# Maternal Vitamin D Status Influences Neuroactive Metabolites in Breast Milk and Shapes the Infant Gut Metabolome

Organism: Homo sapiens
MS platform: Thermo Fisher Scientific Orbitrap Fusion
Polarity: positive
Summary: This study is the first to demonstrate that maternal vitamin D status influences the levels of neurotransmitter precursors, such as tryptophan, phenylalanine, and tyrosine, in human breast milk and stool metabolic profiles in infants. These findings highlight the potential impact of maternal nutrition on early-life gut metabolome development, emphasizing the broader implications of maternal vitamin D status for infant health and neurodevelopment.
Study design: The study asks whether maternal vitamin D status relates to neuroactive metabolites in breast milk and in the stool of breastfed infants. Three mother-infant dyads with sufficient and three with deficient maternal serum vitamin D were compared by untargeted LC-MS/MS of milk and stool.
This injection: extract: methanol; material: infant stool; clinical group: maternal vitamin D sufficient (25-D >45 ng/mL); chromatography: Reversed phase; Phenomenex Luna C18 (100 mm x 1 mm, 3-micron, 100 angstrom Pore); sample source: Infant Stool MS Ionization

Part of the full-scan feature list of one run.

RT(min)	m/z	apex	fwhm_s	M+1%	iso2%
10.56	371.3289	4.9e4	17	-	-
10.61	256.1755	5.1e4	10	-	-
10.61	625.3291	2.1e4	8	-	-
10.61	242.0110	1.6e4	32	-	-
10.62	261.1308	5.3e4	10	15	-
10.65	318.1910	9.1e4	8	19	-
10.66	181.0720	2.3e4	9	-	-
10.68	129.0546	1.1e5	9	-	-
10.68	236.1281	1.6e4	7	-	-
10.68	371.3433	1.5e4	4	-	-
10.74	371.3005	5.4e4	4	-	-
10.75	298.1860	3.2e4	9	-	-
10.78	470.1414	2.3e4	9	-	-
10.78	217.1071	1.7e4	12	-	-
10.80	378.7416	5.6e4	8	41	-
10.80	293.1165	3.5e4	9	-	-
10.80	253.1281	2.2e4	10	-	-
10.82	217.1070	1.6e4	10	-	-
10.83	323.0086	2.1e4	9	-	-
10.83	135.1016	1.6e4	71	-	-
10.84	202.0387	3.0e4	6	-	-
10.84	254.1962	2.5e4	10	-	-
10.84	235.9766	2.3e4	9	-	-
10.85	107.0492	1.8e4	10	-	-
10.85	281.9821	5.1e4	9	-	-
10.85	278.0110	4.7e4	8	13	24
10.85	575.2499	2.2e4	9	70	-
10.85	418.0342	2.1e4	7	-	-
10.85	282.9900	1.7e4	8	-	-
10.86	129.0546	1.1e5	23	-	-
10.86	371.3395	1.7e4	9	-	-
10.89	263.1390	7.5e4	45	-	-
10.89	209.1384	3.0e4	13	-	-
10.93	371.0831	2.6e4	8	-	-
10.94	511.2307	3.8e4	12	40	-
10.95	537.6878	6.0e4	13	59	-
10.95	529.7025	2.0e4	13	-	-
10.96	484.1570	2.9e4	8	29	-
10.97	649.3150	1.7e4	8	-	-
10.99	537.1848	4.9e4	12	-	-
10.99	195.6009	1.6e4	7	-	-
10.99	273.2065	1.5e4	10	-	-
11.00	204.1142	3.5e4	7	20	-
11.00	510.7290	7.3e4	13	-	-
11.01	502.7555	2.4e4	15	-	-
11.01	286.2012	2.2e4	8	-	-
11.04	371.3007	5.4e4	10	-	-
11.05	223.1176	1.5e4	13	-	-
11.06	422.1377	1.5e4	16	-	-
11.08	330.1658	5.0e4	8	18	-
11.08	160.0968	4.0e4	23	-	-
11.08	217.1070	1.6e4	3	-	-
11.09	224.0917	6.3e4	7	-	-
11.09	340.1754	1.8e4	11	-	-
11.10	305.1570	6.4e4	8	15	-
11.11	598.7916	1.7e4	7	73	-
11.12	371.3300	4.5e4	22	-	-
11.14	203.6499	3.1e4	9	-	-
11.14	247.1441	1.8e4	7	-	-
11.14	291.1728	1.6e4	8	-	-
11.15	226.1273	1.5e4	5	-	-
11.15	346.1973	2.0e4	8	-	-
11.16	334.2224	2.1e4	5	-	-
11.17	217.0972	2.1e4	7	-	-
11.20	129.0546	9.6e4	6	-	-
11.20	623.7760	6.9e4	10	62	-
11.22	192.0689	1.7e4	7	-	-
11.24	129.0546	9.4e4	3	-	-
11.25	371.3007	5.7e4	14	-	-
11.25	342.2122	3.0e4	10	-	-
11.28	373.2695	2.5e4	9	-	-
11.29	297.1543	1.8e4	9	-	-
11.30	129.0546	1.0e5	5	-	-
11.32	238.1801	1.6e4	8	-	-
11.34	371.1921	1.8e4	7	-	-
11.35	298.2224	6.6e4	9	16	-
11.35	253.1646	5.9e4	9	13	-
11.36	393.1515	4.9e4	8	21	-
11.37	129.0546	9.5e4	3	-	-
11.38	217.1071	1.7e4	22	-	-
11.39	371.3275	6.7e4	6	-	-
11.39	279.0063	2.0e4	6	-	-
11.39	242.9824	2.0e4	310	-	-
11.41	171.9930	2.6e4	239	-	-
11.41	302.1498	2.5e4	25	-	-
11.42	236.9386	3.4e4	104	-	-
11.43	147.0652	8.5e4	5	-	-
11.43	156.9907	6.1e4	59	-	-
11.43	349.1832	8.1e4	9	18	-
11.43	365.1573	1.8e4	8	-	-
11.44	129.0546	1.1e5	7	-	-
11.44	220.1002	2.0e4	8	-	-
11.44	521.1176	1.7e4	15	-	-
11.44	125.9863	1.5e4	244	-	-
11.45	328.1601	2.6e4	9	-	-
11.45	232.9801	1.8e4	100	-	-
11.46	198.1277	5.3e4	7	-	-
11.46	158.0029	5.0e4	420	-	-
11.47	311.1336	1.5e4	9	-	-
11.48	148.9770	2.6e4	355	-	-
11.49	371.3285	8.6e4	9	-	-
11.49	356.1914	1.7e4	9	-	-
11.50	147.0651	8.8e4	4	-	-
11.51	632.5692	2.5e4	6	112	-
11.51	330.2277	1.6e4	12	-	-
11.51	129.0546	1.1e5	5	-	-
11.51	117.9595	4.1e4	897	-	-
11.51	390.5609	1.7e4	8	-	-
11.52	371.3308	6.0e4	5	-	-
11.52	254.1023	2.4e4	6	-	-
11.52	633.2371	1.7e4	7	-	-
11.53	114.9715	4.2e4	394	-	-
11.53	156.9660	3.5e4	602	-	-
11.53	197.1285	3.1e4	7	-	-
11.53	642.7755	1.9e4	10	69	-
11.56	371.3004	5.6e4	9	21	-
11.56	204.1244	3.2e4	7	-	-
11.57	351.1220	2.3e4	9	-	-
11.58	272.0216	2.1e4	10	-	-
11.59	129.0546	1.1e5	8	-	-
11.60	358.2072	3.9e4	9	17	-
11.60	341.1806	3.1e4	8	-	-
11.60	275.9927	2.3e4	11	-	-
11.61	386.2383	4.6e4	9	17	-
11.61	312.2016	2.2e4	11	-	-
11.63	619.8247	2.8e4	7	77	-
11.63	344.2067	2.4e4	8	-	-
11.63	268.2118	1.8e4	11	-	-
11.65	223.1540	2.5e4	14	-	-
11.66	620.0755	3.6e4	11	-	-
11.67	371.3008	5.8e4	6	-	-
11.67	342.2486	7.5e4	7	18	-
11.68	312.2169	1.2e5	8	16	-
11.68	287.0807	2.7e4	10	-	-
11.69	297.1907	5.9e4	10	15	-
11.71	314.2172	2.7e4	8	-	-
11.71	433.2363	2.1e4	8	-	-
11.72	393.2093	6.5e4	8	19	-
11.72	409.1833	1.5e4	8	-	-
11.74	348.1077	6.4e4	8	22	-
11.74	446.0403	1.9e4	7	-	-
11.76	326.1710	4.0e4	11	-	-
11.76	365.1345	3.1e4	7	-	-
11.76	377.1452	2.3e4	7	-	-
11.76	129.0546	1.0e5	15	-	-
11.77	430.2432	1.9e4	7	-	-
11.78	190.1074	1.9e4	8	-	-
11.78	342.0689	1.7e4	8	-	-
11.80	400.2176	2.1e4	5	-	-
11.82	372.1863	2.8e4	9	-	-
11.82	355.1599	1.9e4	8	-	-
11.84	147.0652	8.0e4	46	-	-
11.86	217.1070	1.6e4	14	-	-
11.86	327.0869	6.7e4	7	-	-
11.87	430.2643	2.9e4	9	25	-
11.87	402.2332	2.8e4	10	-	-
11.89	371.3007	6.1e4	6	-	-
11.90	385.2066	2.7e4	8	19	-
11.91	453.2093	1.6e4	9	-	-
11.92	346.2224	4.6e4	7	18	-
11.95	437.2353	5.7e4	8	21	-
11.95	356.2279	1.5e4	12	-	-
11.95	461.3146	1.2e5	8	19	-
11.95	341.2169	5.3e4	9	19	-
11.96	386.2747	5.9e4	8	19	-
11.96	358.2436	4.6e4	9	18	-
11.96	267.1801	4.5e4	12	17	-
11.96	130.9665	2.8e4	375	-	-
11.98	342.2486	1.9e4	10	-	-
11.99	193.1435	1.6e4	16	-	-
12.00	312.2380	4.0e4	9	17	-
12.00	238.2013	2.0e4	13	-	-
12.01	243.1339	7.1e4	9	13	-
12.02	371.3005	5.2e4	4	-	-
12.04	265.1182	1.3e5	8	18	-
12.05	444.2435	2.2e4	8	-	-
12.05	442.5686	1.8e4	12	92	-
12.09	416.2124	3.7e4	9	16	-
12.09	129.0546	9.9e4	12	-	-
12.09	371.3282	6.1e4	18	-	-
12.10	371.3006	6.0e4	8	22	-
12.10	429.2327	2.3e4	9	-	-
12.10	399.1858	2.2e4	10	-	-
12.10	436.1533	2.2e4	8	-	-
12.11	446.2592	3.0e4	8	21	-
12.13	474.2904	2.9e4	8	-	-
12.13	324.2016	1.6e4	7	-	-
12.14	481.2614	5.0e4	8	24	-
12.17	186.1489	1.5e4	15	-	-
12.17	371.3285	5.9e4	15	-	-
12.20	129.0546	1.0e5	5	-	-
12.20	385.2430	5.2e4	9	22	-
12.20	365.2324	4.0e4	9	26	-
12.22	347.1237	7.9e4	8	19	-
12.22	402.2695	4.8e4	9	-	-
12.22	430.3007	3.9e4	9	27	-
12.22	347.2216	1.9e4	8	-	-
12.24	243.1339	8.5e4	10	17	-
12.24	194.6278	1.9e4	7	-	-
12.25	371.3006	5.7e4	3	22	-
12.25	233.1080	3.4e4	9	-	-
12.26	129.0546	9.7e4	7	8	-
12.28	356.2643	5.7e4	10	-	-
12.28	328.2329	3.9e4	15	-	-
12.28	358.2437	1.6e4	10	-	-
12.29	311.2063	5.4e4	11	16	-
12.29	218.1298	4.1e4	8	26	-
12.30	371.3360	2.4e4	14	-	-
12.31	460.2384	2.6e4	8	-	-
12.32	490.2853	3.3e4	8	24	-
12.33	116.1070	6.1e4	22	-	-
12.33	525.2874	3.4e4	9	30	-
12.33	473.2588	2.8e4	8	-	-
12.33	371.3319	4.7e4	21	-	-
12.33	518.3165	3.1e4	8	28	-
12.33	443.2120	1.9e4	7	-	-
12.33	371.3393	1.5e4	6	-	-
12.38	129.0546	9.4e4	3	-	-
12.38	371.3005	5.7e4	8	-	-
12.38	304.1291	2.4e4	8	-	-
12.38	393.1402	1.5e4	8	-	-
12.39	240.1429	3.2e4	8	26	-
12.41	474.3268	3.3e4	9	21	-
12.43	286.2012	6.1e4	8	-	-
12.44	429.2691	3.8e4	10	25	-
12.44	446.2956	3.8e4	9	26	-
12.45	370.2434	1.9e4	12	-	-
12.46	371.3008	5.7e4	4	-	-
12.47	197.1172	1.9e4	36	-	-
12.49	129.0546	9.6e4	8	-	-
12.50	200.1434	1.1e5	8	14	-
12.50	340.1866	6.5e4	10	18	-
12.50	252.1430	5.9e4	9	31	-
12.50	238.1074	1.6e4	8	-	-
12.51	402.2694	1.5e4	8	-	-
12.52	361.1395	5.4e4	8	20	-
12.52	569.3136	2.8e4	9	-	-
12.52	534.3115	2.8e4	9	-	-
12.52	517.2849	2.3e4	9	32	-
12.53	372.2590	6.1e4	12	18	-
12.53	400.2903	5.0e4	10	18	-
12.53	562.3425	2.6e4	7	-	-
12.53	504.2645	2.0e4	10	30	-
12.54	355.2326	5.7e4	11	20	-
12.54	123.0441	1.6e4	9	-	-
12.56	146.9613	4.1e4	557	-	-
12.56	487.2380	1.6e4	8	52	-
12.61	201.1122	1.5e4	10	-	-
12.62	183.0341	3.0e4	9	-	-
12.63	318.0759	1.9e4	5	-	-
12.63	273.0294	6.0e4	9	10	-
12.63	371.3008	5.0e4	8	21	-
12.63	473.2951	3.1e4	9	28	-
12.64	490.3217	3.3e4	9	26	-
12.64	518.3529	2.5e4	9	35	-
12.65	296.1830	1.9e4	9	-	-
12.66	289.6540	1.7e4	8	-	-
12.67	591.3577	1.0e5	9	31	7
12.67	245.1496	1.9e4	7	-	-
12.67	234.1159	2.0e4	8	33	-
12.67	196.1373	1.9e4	7	-	-
12.68	608.3842	1.2e5	9	30	8
12.69	129.0546	9.7e4	3	-	-
12.69	160.5965	3.2e4	8	17	-
12.70	636.4152	6.9e4	9	34	-
12.70	195.6356	5.1e4	10	-	-
12.70	578.3373	2.2e4	9	28	-
12.70	130.0080	2.0e4	294	-	-
12.70	281.1958	1.9e4	14	-	-
12.70	561.3108	1.6e4	8	-	-
12.71	414.2696	1.9e4	11	-	-
12.71	576.3218	1.9e4	6	-	-
12.71	386.2384	1.8e4	9	-	-
12.71	606.3687	1.7e4	8	-	-
12.72	371.2272	2.2e4	6	-	-
12.73	399.2586	5.3e4	10	-	-
12.73	330.2275	4.4e4	9	16	-
12.73	369.2119	1.6e4	11	-	-
12.74	319.1288	5.0e4	11	21	-
12.75	495.1605	1.1e5	9	25	-
12.75	201.6373	2.0e4	8	-	-
12.75	251.1489	1.6e4	13	-	-
12.75	172.9563	4.4e4	328	-	-
12.76	416.2852	6.1e4	11	-	-
12.76	444.3164	4.4e4	9	23	-
12.76	174.1125	3.2e4	8	-	-
12.76	301.1182	1.5e4	12	-	-
12.77	371.3006	5.4e4	5	-	-
12.77	477.1499	2.6e4	10	-	-
12.78	129.0546	9.6e4	5	-	-
12.79	318.1961	6.9e4	9	38	-
12.79	534.3479	2.4e4	9	30	-
12.80	517.3214	3.0e4	8	24	-
12.80	562.3789	2.4e4	8	-	-
12.80	635.3837	3.2e4	9	33	-
12.80	371.3359	2.9e4	26	-	-
12.81	147.0652	7.6e4	103	-	-
12.82	363.2538	1.9e4	10	-	-
12.86	444.2047	4.3e4	7	23	-
12.86	308.1856	2.1e4	7	-	-
12.86	165.9829	1.5e4	16	-	-
12.87	371.3286	5.3e4	47	-	-
12.87	622.3633	1.6e4	9	-	-
12.88	129.0546	9.6e4	12	-	-
12.88	270.0423	1.8e4	9	-	-
12.89	371.3008	5.3e4	8	24	-
12.89	177.1274	1.9e4	9	-	-
12.89	269.0344	1.6e4	8	-	-
12.90	310.2012	4.2e4	10	-	-
12.90	470.2605	1.7e4	7	-	-
12.92	443.2847	4.0e4	11	24	-
12.93	231.1377	2.3e4	8	-	-
12.93	300.2169	6.1e4	8	16	-
12.93	325.2220	2.8e4	13	19	-
12.93	348.7224	2.1e4	9	39	-
12.94	370.2799	2.6e4	12	-	-
12.94	385.2670	2.0e4	5	-	-
12.95	340.2092	5.7e4	9	-	-
12.95	460.3113	4.9e4	11	27	-
12.95	488.3425	3.1e4	10	31	-
12.95	578.3738	1.7e4	9	29	-
12.96	168.0737	3.4e4	7	-	-
12.96	371.3007	5.2e4	8	-	-
12.97	325.0242	3.8e4	7	-	-
12.97	561.3473	1.7e4	10	-	-
12.98	139.0754	6.0e4	8	10	-
12.98	340.7109	2.0e4	9	-	-
12.99	185.0809	7.6e4	7	-	-
13.03	204.1230	2.5e4	11	-	-
13.06	129.0546	9.5e4	10	-	-
13.06	370.7355	1.7e4	10	49	-
13.08	268.1289	2.3e4	8	31	-
13.09	362.2224	4.4e4	8	-	-
13.09	383.2425	4.1e4	8	25	-
13.09	257.1496	3.5e4	8	-	-
13.09	371.3007	4.7e4	8	21	-
13.12	487.3108	3.7e4	11	26	-
13.12	418.0456	1.7e4	7	-	-
13.12	209.0937	1.5e4	22	-	-
13.13	301.1182	1.2e5	8	20	-
13.13	302.1022	6.5e4	8	19	-
13.13	369.2484	3.5e4	14	-	-
13.13	386.2747	2.9e4	12	-	-
13.14	504.3373	4.8e4	11	28	-
13.14	532.3685	2.8e4	9	-	-
13.14	414.3059	2.3e4	13	-	-
13.19	392.7486	1.6e4	8	-	-
13.20	413.1507	2.1e4	10	-	-
13.21	464.6402	5.6e4	12	53	-
13.21	280.0862	2.3e4	7	-	-
13.21	384.2353	3.0e4	9	45	-
13.22	129.0546	9.6e4	36	-	-
13.23	371.3008	5.3e4	14	-	-
13.24	114.0734	3.0e4	91	-	-
13.24	495.1604	8.0e4	14	-	-
13.25	288.2169	2.7e4	8	-	-
13.25	149.0709	1.7e4	9	-	-
13.26	265.9872	6.0e4	8	13	-
13.26	371.3291	4.8e4	9	-	-
13.26	262.0161	4.2e4	8	15	-
13.26	217.0185	2.4e4	8	-	-
13.27	477.1499	3.7e4	10	26	-
13.27	267.1590	2.5e4	11	-	-
13.27	274.0380	2.1e4	12	-	-
13.27	386.0445	2.0e4	6	-	-
13.27	293.1958	1.9e4	10	-	-
13.28	307.0137	2.8e4	8	-	-
13.28	239.1641	2.2e4	10	-	-
13.28	186.0438	1.6e4	4	-	-
13.29	208.0968	4.2e4	8	-	-
13.29	548.3635	4.0e4	10	-	-
13.29	531.3369	3.8e4	9	30	-
13.29	257.1747	2.1e4	10	-	-
13.29	496.1639	2.1e4	12	-	-
13.29	232.1696	1.9e4	10	-	-
13.29	640.2489	1.8e4	14	-	-
13.29	305.0430	1.7e4	8	-	-
13.29	166.0863	1.6e4	9	-	-
13.31	235.1624	1.5e4	8	-	-
13.32	251.1853	1.1e5	17	15	-
13.32	406.2482	2.2e4	8	-	-
13.33	296.2431	4.2e4	12	-	-
13.33	430.3007	3.3e4	13	25	-
13.33	273.1672	3.2e4	13	-	-
13.33	576.3946	2.4e4	9	26	-
13.33	458.3320	2.2e4	13	26	-
13.33	371.3032	1.8e4	5	-	-
13.33	549.3669	1.5e4	11	-	-
13.33	179.1067	8.5e4	15	14	-
13.34	413.2743	3.5e4	14	-	-
13.34	219.0992	2.5e4	9	-	-
13.36	147.0804	9.1e4	15	-	-
13.39	464.2175	3.4e4	9	32	-
13.40	428.2613	1.9e4	10	-	-
13.42	296.0341	1.8e4	11	-	-
13.42	471.6479	5.4e4	12	57	-
13.42	592.3894	3.9e4	8	-	-
13.42	575.3630	3.0e4	10	30	-
13.43	265.1645	1.5e4	18	-	-
13.44	165.9829	1.6e4	37	-	-
